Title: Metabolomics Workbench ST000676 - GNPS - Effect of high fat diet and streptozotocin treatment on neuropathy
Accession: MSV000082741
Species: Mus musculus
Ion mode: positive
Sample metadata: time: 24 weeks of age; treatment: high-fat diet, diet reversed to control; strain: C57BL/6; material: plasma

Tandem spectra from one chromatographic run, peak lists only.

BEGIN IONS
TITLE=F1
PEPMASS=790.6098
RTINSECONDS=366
184.0723 19
369.3521 33
386.3765 1
404.3871 14
649.5138 7
732.5563 100
END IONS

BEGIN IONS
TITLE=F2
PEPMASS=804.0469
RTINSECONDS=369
146.9840 2
184.0710 72
185.0770 8
219.1863 1
220.1834 2
550.3381 1
599.5201 4
621.4779 7
621.5007 10
663.5489 3
703.4476 2
745.4815 26
758.5757 14
758.5995 2
759.5945 2
780.5494 5
780.5771 4
782.5778 93
783.5784 100
783.6556 2
784.5206 2
784.5854 54
785.5659 1
800.5563 2
804.0544 3
END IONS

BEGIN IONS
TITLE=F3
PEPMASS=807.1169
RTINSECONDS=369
86.0972 4
124.9998 9
166.0625 2
184.0730 100
184.9624 3
185.0753 16
478.3311 1
496.3422 3
497.3450 1
550.3305 1
804.0024 4
805.0049 6
805.5978 1
END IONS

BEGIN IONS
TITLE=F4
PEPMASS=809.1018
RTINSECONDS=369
86.0962 2
124.9991 5
184.0732 100
185.0762 31
186.0779 15
806.0046 2
807.0103 2
END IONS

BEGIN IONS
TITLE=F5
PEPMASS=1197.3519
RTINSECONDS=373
184.0724 13
597.4972 4
621.4971 8
671.5185 4
721.4832 8
745.4866 10
758.5788 51
759.5834 4
780.5558 76
781.5688 10
782.5751 65
783.5736 18
784.5909 5
795.4951 7
804.5591 100
805.5571 27
806.5692 25
807.5941 7
828.5460 15
829.5588 10
830.5475 5
830.5983 4
832.5973 47
833.5968 6
854.5739 95
855.5772 9
1069.2166 4
1197.3615 58
END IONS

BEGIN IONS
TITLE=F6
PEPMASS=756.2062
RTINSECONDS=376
184.0738 100
575.4896 13
615.5204 8
END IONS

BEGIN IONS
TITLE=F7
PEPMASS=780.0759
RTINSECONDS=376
146.9807 4
184.0728 44
185.0767 5
575.5045 10
597.4846 42
721.4785 53
758.5731 70
759.5770 100
760.5795 44
END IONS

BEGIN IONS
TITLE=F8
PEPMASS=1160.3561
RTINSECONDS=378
184.0737 6
597.4977 6
621.5129 1
721.4804 7
722.4663 3
722.4951 1
722.5178 1
745.4812 3
746.5756 3
758.5751 52
759.5615 3
759.5936 1
780.5569 100
781.5515 23
782.5668 33
783.5759 3
804.5513 47
805.5579 3
1160.3413 42
END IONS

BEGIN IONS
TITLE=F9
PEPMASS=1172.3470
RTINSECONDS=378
597.5114 3
598.4898 4
621.4993 6
721.4655 7
721.4966 5
722.4675 4
745.4501 5
745.4905 6
747.4978 2
758.5602 23
758.5916 10
759.5518 7
760.5897 2
780.5608 88
781.5566 18
782.5658 45
784.6000 3
804.5572 63
804.6367 2
805.5499 9
805.5949 2
806.5383 7
806.5801 12
809.5938 2
827.6220 3
828.5536 7
828.5964 2
1172.3457 100
END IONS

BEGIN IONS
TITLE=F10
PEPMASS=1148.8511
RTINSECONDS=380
184.0756 14
522.3598 9
758.5757 60
758.6109 20
759.5616 15
759.6103 6
760.5909 6
780.5482 57
781.5414 19
781.5889 17
782.5932 3
784.5926 15
808.5863 100
808.6355 27
1148.8372 21
END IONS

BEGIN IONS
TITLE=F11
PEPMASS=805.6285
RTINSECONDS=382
184.0731 55
185.0759 3
622.4926 3
650.5255 2
746.4912 4
747.5734 4
780.5534 2
784.5908 96
785.5953 80
786.5970 2
787.6112 1
805.6250 100
END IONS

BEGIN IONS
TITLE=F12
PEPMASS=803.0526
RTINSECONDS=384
124.9993 4
184.0729 33
219.1721 5
220.1734 3
413.2748 7
502.3184 4
502.3437 6
504.3354 6
522.3629 5
523.3765 5
526.3249 3
675.4553 6
742.5552 3
782.5854 3
784.5429 5
784.5789 10
784.6160 12
785.5394 3
785.5765 8
785.5998 16
786.5606 7
786.5920 4
786.6176 17
787.5881 5
796.5421 3
797.5692 3
798.5889 9
803.0543 100
END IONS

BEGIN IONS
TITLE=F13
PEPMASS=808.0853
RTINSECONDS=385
86.0968 1
124.9995 3
184.0730 100
522.3546 2
623.5086 1
624.5098 4
625.5172 1
747.4944 1
748.5057 5
749.5078 2
784.5891 8
785.5994 6
806.0141 6
806.5721 10
808.0788 4
END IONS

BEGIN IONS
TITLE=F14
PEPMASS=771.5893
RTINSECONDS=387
184.0720 2
328.2946 1
579.5320 3
580.5394 40
581.5432 29
582.5469 100
602.5252 2
754.5632 15
771.5809 40
END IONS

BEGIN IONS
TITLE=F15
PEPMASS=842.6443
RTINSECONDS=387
184.0727 10
784.5911 100
842.6417 25
END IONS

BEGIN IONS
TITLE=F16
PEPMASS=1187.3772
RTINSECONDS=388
184.0717 5
623.5085 2
747.4938 4
747.5161 2
772.5874 5
772.6194 1
782.5672 1
784.5880 85
785.5900 8
798.5923 1
805.5552 1
806.5734 100
807.5790 8
1187.3710 31
END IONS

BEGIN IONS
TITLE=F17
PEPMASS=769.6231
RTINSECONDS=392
184.0734 4
185.0770 1
579.5386 12
580.5427 100
628.5314 4
752.5584 10
END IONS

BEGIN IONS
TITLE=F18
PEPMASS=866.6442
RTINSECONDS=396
184.0735 11
808.5910 100
810.5983 10
848.6203 1
866.6462 61
END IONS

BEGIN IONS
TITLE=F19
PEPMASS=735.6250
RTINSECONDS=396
86.0968 2
124.9993 5
184.0724 100
185.0755 43
479.3356 2
496.3434 2
497.3456 3
733.2293 12
END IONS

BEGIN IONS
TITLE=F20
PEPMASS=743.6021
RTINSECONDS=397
184.0728 59
185.0758 8
503.3296 2
601.5205 6
602.5262 100
734.5720 21
735.5729 17
END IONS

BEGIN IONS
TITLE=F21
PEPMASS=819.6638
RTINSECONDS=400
184.0731 15
185.0758 2
760.5895 11
761.5954 100
END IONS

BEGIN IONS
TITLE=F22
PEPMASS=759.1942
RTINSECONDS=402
124.9982 2
184.0731 100
185.0764 13
186.0782 2
END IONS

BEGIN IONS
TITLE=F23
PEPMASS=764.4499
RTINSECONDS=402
184.0731 100
185.0757 51
186.0775 51
187.0806 12
579.5396 85
762.1643 6
END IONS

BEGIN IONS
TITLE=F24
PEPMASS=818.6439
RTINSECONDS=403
184.0729 13
760.5911 100
818.6342 32
END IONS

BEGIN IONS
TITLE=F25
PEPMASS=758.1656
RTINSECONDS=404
184.0728 100
185.0760 3
END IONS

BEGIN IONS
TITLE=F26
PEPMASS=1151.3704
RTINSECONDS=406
184.0716 4
577.5018 4
723.5051 8
735.5116 3
760.5931 79
761.5695 2
761.5975 7
782.5746 100
783.5494 2
783.5717 3
786.5837 3
794.6389 5
808.5719 1
834.5837 5
856.5942 2
1151.3682 30
END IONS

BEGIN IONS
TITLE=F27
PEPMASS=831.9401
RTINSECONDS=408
184.0731 43
185.0764 3
627.5499 2
649.5231 26
773.5145 28
786.6069 46
787.6139 3
797.5103 1
808.5655 1
808.6033 2
809.0175 1
810.5999 92
811.6082 100
812.6143 20
829.9073 1
END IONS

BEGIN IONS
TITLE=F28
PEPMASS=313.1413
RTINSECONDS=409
65.0441 8
81.0732 7
91.0558 75
149.0205 100
205.0873 37
217.2000 3
239.0714 14
END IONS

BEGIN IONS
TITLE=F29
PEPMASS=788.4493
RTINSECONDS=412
86.0965 2
124.9994 7
184.0726 100
185.0753 53
186.0771 29
525.3762 3
526.3798 2
786.0973 14
END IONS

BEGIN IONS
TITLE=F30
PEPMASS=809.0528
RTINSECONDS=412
146.9810 11
184.0731 100
185.0756 6
603.5359 21
604.5299 6
625.5146 96
626.5221 32
649.5204 5
749.5130 97
750.5187 54
773.5081 5
786.6052 52
787.6108 46
788.6144 50
789.6187 27
790.6301 6
END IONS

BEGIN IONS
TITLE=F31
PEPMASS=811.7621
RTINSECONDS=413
86.0971 4
124.9994 9
184.0728 100
184.9612 6
185.0752 38
524.3718 4
525.3793 5
809.0233 22
END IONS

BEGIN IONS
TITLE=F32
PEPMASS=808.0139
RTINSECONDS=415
146.9810 2
184.0729 35
185.0757 3
603.5352 6
625.5179 24
749.5121 32
786.6053 100
787.6077 93
788.6123 25
806.0135 1
END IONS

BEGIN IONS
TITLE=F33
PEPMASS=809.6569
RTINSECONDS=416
146.9812 7
184.0731 100
604.5381 17
625.5155 17
626.5241 62
649.5228 5
749.5143 14
750.5181 94
773.5128 6
786.6068 43
787.6121 8
788.6155 4
791.6469 4
807.0190 8
END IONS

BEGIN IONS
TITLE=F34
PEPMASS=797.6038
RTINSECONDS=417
146.9792 1
184.0723 12
185.0743 1
194.0543 1
592.5381 1
603.5360 1
604.5402 1
608.5754 3
614.5198 2
625.5204 3
628.5420 2
656.5606 1
738.5195 3
749.5174 4
782.5731 1
786.6053 35
787.6118 2
797.6144 100
END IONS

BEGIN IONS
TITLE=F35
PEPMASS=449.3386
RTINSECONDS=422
59.0632 59
171.1437 4
407.3751 13
449.3387 100
END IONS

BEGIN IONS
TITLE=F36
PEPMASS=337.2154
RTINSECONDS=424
59.0621 100
337.2119 88
END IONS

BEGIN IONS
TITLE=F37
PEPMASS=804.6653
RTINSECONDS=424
184.0714 14
621.5068 1
635.5519 2
663.5762 1
745.4861 1
746.6109 100
796.6050 2
END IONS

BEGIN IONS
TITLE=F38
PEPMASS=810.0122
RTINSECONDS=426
146.9776 2
184.0713 100
579.5371 2
601.5286 3
625.5170 3
626.5122 2
626.5434 2
651.5413 8
725.5103 7
725.5380 3
726.5151 8
749.5349 3
750.5128 6
750.5876 2
762.5835 5
762.6163 3
763.6111 7
764.5987 3
775.5419 9
776.5513 3
781.6151 2
782.6384 4
784.5896 65
785.5896 39
785.6396 4
786.5916 2
786.6295 2
807.6363 3
END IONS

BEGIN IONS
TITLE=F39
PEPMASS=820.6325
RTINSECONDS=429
184.0726 19
762.6061 100
820.6329 91
END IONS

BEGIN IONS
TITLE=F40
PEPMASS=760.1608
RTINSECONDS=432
124.9996 2
184.0730 100
185.0753 5
619.5577 2
742.6458 3
END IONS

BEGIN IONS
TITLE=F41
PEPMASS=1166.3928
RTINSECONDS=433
574.5173 13
575.5317 6
575.5549 8
613.5873 6
614.1849 52
614.4924 11
615.1865 100
615.2261 9
760.5740 12
760.6441 9
762.5817 9
782.6085 15
784.5807 23
784.6156 9
785.5883 32
785.6546 9
786.6530 9
788.6470 12
789.6236 23
807.6411 12
810.5954 12
810.6466 14
822.6130 5
838.5825 5
838.6242 17
838.6639 14
1135.3546 17
1166.3948 99
END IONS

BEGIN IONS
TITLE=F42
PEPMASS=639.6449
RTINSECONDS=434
88.1123 29
252.2706 1
264.2639 3
264.2805 1
282.2780 1
311.2870 1
453.1152 1
509.1889 1
509.2852 1
516.5251 1
534.5291 15
552.5402 10
621.6120 2
622.3184 10
622.3950 2
622.4237 2
639.6435 100
END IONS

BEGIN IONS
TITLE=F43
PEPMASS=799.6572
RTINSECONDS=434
184.0730 21
185.0757 2
605.5527 2
627.5370 7
751.5245 14
752.5450 1
788.6229 100
789.6287 10
791.6265 1
END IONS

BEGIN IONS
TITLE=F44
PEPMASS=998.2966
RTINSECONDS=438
221.0854 1
223.0638 1
266.9998 1
281.0516 4
297.0809 1
341.0191 4
355.0705 16
371.1024 16
415.0364 1
429.0907 13
445.1222 10
503.1118 6
519.1219 1
519.1419 1
579.5374 23
651.1694 1
667.1927 1
720.5615 25
741.2006 1
751.5366 1
788.6326 1
789.5945 1
810.6059 6
814.6451 1
834.6630 1
963.2549 11
981.6838 1
998.3007 100
END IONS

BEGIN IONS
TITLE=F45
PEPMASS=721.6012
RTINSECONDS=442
578.6923 1
579.5390 11
580.5412 100
END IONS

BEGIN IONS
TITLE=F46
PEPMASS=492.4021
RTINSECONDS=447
60.0844 3
100.1118 1
102.1272 100
149.0231 15
167.0228 1
279.1613 2
391.2816 9
411.0819 8
411.1105 5
475.2968 2
END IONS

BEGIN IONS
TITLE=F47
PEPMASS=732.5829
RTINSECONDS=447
184.0722 2
589.5634 6
590.5657 10
591.5638 62
614.1732 1
614.1934 1
730.2362 1
732.5858 100
END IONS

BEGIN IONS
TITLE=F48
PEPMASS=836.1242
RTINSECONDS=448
146.9808 6
184.0725 6
631.5688 16
653.5509 77
777.5450 100
836.1210 4
END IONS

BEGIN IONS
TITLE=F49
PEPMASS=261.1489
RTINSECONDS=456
98.9729 58
99.9778 63
158.9951 100
160.0438 23
201.0220 13
220.0610 13
261.1458 44
END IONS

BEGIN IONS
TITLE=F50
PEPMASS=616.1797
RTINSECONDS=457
498.1541 1
557.1675 10
614.2090 1
616.1790 100
END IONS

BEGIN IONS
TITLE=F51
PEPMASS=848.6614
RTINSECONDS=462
184.0728 12
789.6805 1
790.6376 42
845.9662 1
848.6625 100
END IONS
